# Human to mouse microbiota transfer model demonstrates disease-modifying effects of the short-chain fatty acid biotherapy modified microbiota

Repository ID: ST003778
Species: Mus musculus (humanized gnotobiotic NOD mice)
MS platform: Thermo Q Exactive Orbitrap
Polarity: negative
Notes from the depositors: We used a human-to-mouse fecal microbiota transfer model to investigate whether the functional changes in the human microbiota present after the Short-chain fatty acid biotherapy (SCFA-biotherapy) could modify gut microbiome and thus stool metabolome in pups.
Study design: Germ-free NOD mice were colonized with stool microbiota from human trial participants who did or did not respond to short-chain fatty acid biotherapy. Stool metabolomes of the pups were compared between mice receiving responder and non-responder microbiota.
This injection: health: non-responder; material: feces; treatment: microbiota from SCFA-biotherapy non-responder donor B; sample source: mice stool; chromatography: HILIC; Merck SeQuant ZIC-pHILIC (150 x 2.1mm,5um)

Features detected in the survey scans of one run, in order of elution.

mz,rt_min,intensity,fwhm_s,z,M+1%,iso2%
358.104,17.15,4.1e5,15,-,-,-
283.054,17.15,3.7e5,9,-,-,-
733.188,17.15,3.0e5,5,-,-,-
389.167,17.17,8.8e5,26,1,21,-
419.177,17.17,3.3e5,21,-,-,-
219.175,17.17,2.9e5,22,-,-,-
317.075,17.18,1.1e6,4,-,-,-
317.208,17.18,1.1e6,8,-,-,-
438.125,17.18,5.0e5,23,-,-,-
259.023,17.18,4.0e5,9,-,-,-
90.971,17.20,1.5e6,8,-,-,-
375.115,17.20,1.0e6,20,-,-,-
333.141,17.20,8.3e5,16,-,-,-
515.125,17.20,3.9e5,37,-,-,-
400.146,17.20,3.3e5,19,-,-,-
95.980,17.20,2.8e5,270,-,-,-
322.077,17.21,1.3e6,15,1,18,-
291.156,17.21,5.8e5,16,-,-,-
387.060,17.21,4.5e5,18,-,-,-
452.195,17.21,3.4e5,31,-,-,-
191.019,17.23,5.3e5,20,-,-,-
304.078,17.23,4.5e5,15,-,-,-
325.107,17.24,3.3e5,10,-,-,-
380.077,17.29,2.8e5,15,-,-,-
175.036,17.31,5.6e5,15,-,-,-
307.115,17.31,2.9e5,16,-,-,-
451.191,17.32,1.2e6,39,-,-,-
348.105,17.32,7.9e5,14,-,-,-
96.970,17.32,6.8e5,78,-,-,-
740.494,17.32,4.8e5,147,-,-,-
276.072,17.34,6.4e5,22,1,16,-
345.108,17.34,4.9e5,13,-,-,-
226.035,17.35,4.4e5,15,-,-,-
423.199,17.35,3.9e5,18,-,-,-
247.057,17.37,3.6e5,13,-,-,-
259.012,17.37,2.9e5,19,-,-,-
449.188,17.37,2.8e5,33,-,-,-
289.140,17.41,3.9e5,33,-,-,-
251.140,17.41,3.5e5,22,-,-,-
351.098,17.41,3.0e5,18,-,-,-
